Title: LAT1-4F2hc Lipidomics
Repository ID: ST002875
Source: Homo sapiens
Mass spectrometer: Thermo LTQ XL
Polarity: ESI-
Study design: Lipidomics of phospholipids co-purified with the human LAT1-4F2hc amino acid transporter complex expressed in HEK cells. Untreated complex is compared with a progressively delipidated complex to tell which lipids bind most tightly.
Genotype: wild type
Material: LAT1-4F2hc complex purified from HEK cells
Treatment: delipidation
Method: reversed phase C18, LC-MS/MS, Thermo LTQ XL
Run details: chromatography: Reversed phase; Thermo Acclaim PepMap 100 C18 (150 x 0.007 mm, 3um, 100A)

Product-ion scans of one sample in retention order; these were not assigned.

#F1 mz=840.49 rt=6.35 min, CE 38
766.40 3
796.38 100
797.38 38
810.36 2
822.41 3

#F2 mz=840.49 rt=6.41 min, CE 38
754.33 2
766.41 3
796.36 100
797.38 37
822.36 3

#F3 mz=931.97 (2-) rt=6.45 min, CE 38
512.19 2
596.26 4
697.24 4
724.49 4
729.01 3
820.99 3
829.54 100
901.28 5
961.34 5

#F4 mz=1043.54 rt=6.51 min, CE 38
424.20 27
667.28 11
682.35 8
683.55 8
684.35 19
794.34 53
795.34 22
812.35 15
923.23 11
941.35 40
942.38 20
969.36 14
980.34 49
981.38 26
998.37 98
999.39 58
1012.80 12
1013.41 100
1021.33 7
1024.33 40
1025.41 25
1026.42 7

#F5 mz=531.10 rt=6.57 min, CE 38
260.16 6
264.99 100
487.13 2
512.23 7
513.18 3

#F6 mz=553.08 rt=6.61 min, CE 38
225.07 3
265.05 28
286.99 100
302.98 3
480.95 13

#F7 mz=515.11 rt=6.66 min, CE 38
173.02 11
174.09 5
209.05 7
210.02 4
272.17 4
273.22 4
340.26 2
384.22 3
453.62 6
454.26 30
455.19 11
470.40 5
471.34 14
472.23 100
473.22 20
480.23 2
496.33 12
497.22 37
498.28 6
506.60 4

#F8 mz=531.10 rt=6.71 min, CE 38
212.06 11
216.18 5
243.15 5
260.06 51
264.99 100
287.14 8
313.23 4
331.24 6
341.13 5
400.24 6
486.17 3
487.18 7
493.76 2
495.20 4
496.19 8
509.71 7
512.20 48
513.24 13
516.57 2
522.20 3

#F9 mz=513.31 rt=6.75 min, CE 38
173.10 16
209.10 10
230.16 3
240.11 2
257.13 2
272.21 7
383.31 3
452.41 4
453.25 26
454.23 9
469.19 3
471.22 100
472.23 13
494.96 17
496.19 31
497.29 3

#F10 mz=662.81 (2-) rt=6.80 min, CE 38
530.95 4
539.71 9
540.34 3
583.17 4
589.80 2
631.99 2
645.04 23
653.95 100
654.81 4
825.25 4
1033.30 2
1051.39 5
1052.41 2

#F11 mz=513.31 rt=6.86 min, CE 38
173.10 16
209.14 9
230.18 3
272.13 6
341.20 3
383.25 3
453.18 28
454.27 10
469.25 3
471.23 100
472.26 12
494.98 20
496.20 34
497.21 3

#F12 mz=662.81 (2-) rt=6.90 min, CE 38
256.13 2
525.35 2
530.66 3
531.36 3
539.70 15
540.42 9
565.12 3
580.93 7
583.20 6
589.90 6
645.05 32
645.85 8
653.76 100
654.46 84
724.20 3
742.31 2
807.22 4
825.33 6
826.39 3
1033.32 4
1051.24 7
1052.43 2

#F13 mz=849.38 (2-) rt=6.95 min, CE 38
722.32 3
730.89 4
731.51 4
744.19 7
752.97 32
762.51 4
766.78 4
809.46 9
818.54 26
827.22 3
827.84 3
831.50 78
840.48 100

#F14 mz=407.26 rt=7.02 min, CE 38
334.96 4
347.14 100

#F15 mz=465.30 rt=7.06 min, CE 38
404.70 7
405.31 100

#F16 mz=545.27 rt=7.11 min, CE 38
462.91 6
484.84 5
487.01 2
500.92 3
509.21 100

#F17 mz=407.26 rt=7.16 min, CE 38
334.96 2
347.16 100

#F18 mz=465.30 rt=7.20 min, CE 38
405.20 100

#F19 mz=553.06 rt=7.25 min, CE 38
265.00 17
286.98 100
287.98 4
302.95 5
478.93 5
480.94 55
482.02 8
491.02 4
535.00 3

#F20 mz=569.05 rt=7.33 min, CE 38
264.99 3
302.96 32
375.05 5
430.96 2
435.07 3
445.01 6
463.02 2
478.96 32
479.96 3
489.00 8
496.98 22
497.97 2
506.97 67
507.98 8
524.98 4
533.04 4
550.95 100
551.95 13

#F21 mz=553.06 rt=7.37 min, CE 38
225.02 2
264.99 22
286.97 100
287.93 3
302.99 4
478.96 3
480.97 36
481.97 5
491.00 3
534.97 3

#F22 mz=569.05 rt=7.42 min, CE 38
230.99 2
264.97 3
302.96 34
304.05 2
374.95 4
434.99 3
445.00 7
478.95 32
479.98 4
488.97 8
496.97 22
497.95 3
507.00 68
507.99 10
524.96 4
532.96 4
550.95 100
552.00 14

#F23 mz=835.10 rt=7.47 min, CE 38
568.98 100

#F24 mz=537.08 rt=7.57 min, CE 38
286.99 100
465.00 3

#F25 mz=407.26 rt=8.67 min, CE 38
347.18 100

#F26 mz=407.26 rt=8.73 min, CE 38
347.17 100

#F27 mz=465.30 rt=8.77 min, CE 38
405.27 100

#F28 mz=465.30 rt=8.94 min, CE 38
405.26 100

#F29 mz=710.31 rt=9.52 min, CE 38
342.18 11
545.16 20
571.21 2
588.25 45
589.25 4
632.22 36
633.22 3
666.20 100
667.18 8
676.16 61
677.23 5
687.38 3
691.18 6
692.24 3

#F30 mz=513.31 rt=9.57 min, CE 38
173.06 15
209.07 10
230.20 3
240.06 2
251.11 3
272.10 6
383.24 3
453.16 28
454.21 6
469.37 3
471.23 100
472.28 2
495.15 4
496.21 27

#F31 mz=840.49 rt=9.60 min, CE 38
766.37 2
796.34 100
797.39 32
798.35 2
822.38 3
823.42 2

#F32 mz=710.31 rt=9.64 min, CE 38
342.17 9
545.17 18
588.21 45
589.28 4
621.25 3
632.23 36
633.26 3
666.15 100
667.18 9
675.47 8
676.26 52
677.28 5
687.47 7
688.68 2
691.26 6
692.22 4

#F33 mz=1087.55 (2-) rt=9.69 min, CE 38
684.25 6
947.71 4
1000.66 3
1069.38 49
1070.06 100
1078.54 6
1454.49 3
1455.48 2
1472.58 3

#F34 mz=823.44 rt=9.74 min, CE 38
276.10 2
522.20 10
523.26 3
533.22 3
563.21 5
580.30 4
619.27 9
620.28 3
631.19 2
733.32 3
751.32 8
752.45 4
763.39 2
781.32 38
782.37 14
793.38 100
794.38 41
805.34 16
806.34 11
807.39 2

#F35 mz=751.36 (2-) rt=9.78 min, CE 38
417.08 6
485.14 5
515.11 7
606.49 9
658.61 10
664.24 4
673.68 21
715.50 6
721.62 11
727.56 19
730.56 15
733.57 8
736.61 100
742.23 27
742.94 19
798.38 5
957.45 7
987.42 21
988.47 8
999.35 5
1102.44 12
1103.46 6

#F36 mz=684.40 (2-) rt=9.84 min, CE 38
647.39 14
653.36 14
662.31 100
662.93 3

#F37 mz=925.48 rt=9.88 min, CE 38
275.17 2
292.14 4
403.14 2
408.14 3
409.20 2
420.17 6
427.24 5
477.22 3
484.21 4
521.22 18
533.25 100
534.27 8
571.19 3
632.19 35
633.25 4
649.28 31
650.30 4
664.25 6
812.30 6
881.40 4
907.56 5
908.42 4

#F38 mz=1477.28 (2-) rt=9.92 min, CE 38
587.35 46
588.38 14
905.34 76
906.42 33
952.43 16
1000.60 19
1002.30 18
1014.87 40
1015.62 48
1032.40 63
1033.42 29
1444.45 16
1445.28 17
1453.43 96
1454.36 87
1459.47 80
1460.42 100
1462.38 52
1463.32 35
1903.75 20
1904.71 26
1983.73 15

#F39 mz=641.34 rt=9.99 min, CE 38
581.24 100
595.24 4

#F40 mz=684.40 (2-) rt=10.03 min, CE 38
647.38 14
653.38 14
662.35 100

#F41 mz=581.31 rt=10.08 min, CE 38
227.15 9
257.12 17
419.17 100
545.22 3
547.25 4
550.33 2
551.16 8
559.20 4
563.14 5
565.94 14
572.07 5

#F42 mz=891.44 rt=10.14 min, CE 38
405.19 3
549.25 3
567.26 50
711.25 12
729.27 100

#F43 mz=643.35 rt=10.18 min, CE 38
583.23 100
597.26 7
599.21 4
607.26 19
624.78 2
625.68 9
628.36 18
634.12 6

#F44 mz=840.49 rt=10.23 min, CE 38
766.38 3
796.35 100
797.38 35
810.34 2
822.40 4

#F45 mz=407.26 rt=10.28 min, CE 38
347.15 100
363.05 3
389.06 9

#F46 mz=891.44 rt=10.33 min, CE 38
405.26 4
549.25 8
567.26 52
711.24 17
729.27 100

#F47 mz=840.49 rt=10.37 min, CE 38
766.45 2
796.36 100
797.40 36
810.35 2
822.40 3

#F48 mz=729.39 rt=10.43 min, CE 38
405.23 8
549.27 2
567.27 100

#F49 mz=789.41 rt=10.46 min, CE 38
463.31 6
464.30 10
465.27 2
607.32 3
608.34 12
609.32 4
625.42 34
626.33 100
627.31 28
628.32 2
729.25 56
730.30 4
755.27 2
770.64 3
771.41 4

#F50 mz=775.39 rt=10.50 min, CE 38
729.26 100

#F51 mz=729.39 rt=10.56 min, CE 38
405.22 7
567.26 100

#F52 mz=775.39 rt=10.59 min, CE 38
729.25 100

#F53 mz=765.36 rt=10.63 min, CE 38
567.28 4
729.26 100

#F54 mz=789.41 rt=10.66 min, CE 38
729.23 100

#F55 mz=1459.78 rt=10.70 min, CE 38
567.27 14
729.26 100

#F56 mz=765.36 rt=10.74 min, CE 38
567.28 8
729.25 100

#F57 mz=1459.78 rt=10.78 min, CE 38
567.26 15
729.26 100

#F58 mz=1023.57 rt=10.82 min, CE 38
567.31 8
729.24 100

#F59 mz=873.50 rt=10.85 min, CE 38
405.21 2
531.30 7
549.25 23
567.32 7
693.21 8
711.28 100
729.33 3
858.05 2

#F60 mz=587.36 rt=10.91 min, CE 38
221.09 7
236.03 15
293.02 34
340.15 2
431.31 2
465.84 5
475.14 2
543.22 6
553.22 2
557.14 4
565.53 3
569.12 10
569.92 2
577.79 100
578.41 68

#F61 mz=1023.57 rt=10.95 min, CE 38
567.27 6
729.24 100

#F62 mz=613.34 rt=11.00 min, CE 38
553.21 100
567.26 39
597.90 5

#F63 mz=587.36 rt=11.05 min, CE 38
236.20 3
293.14 6
465.85 4
475.30 3
543.21 4
555.90 3
566.02 4
569.15 6
577.76 100
578.41 45
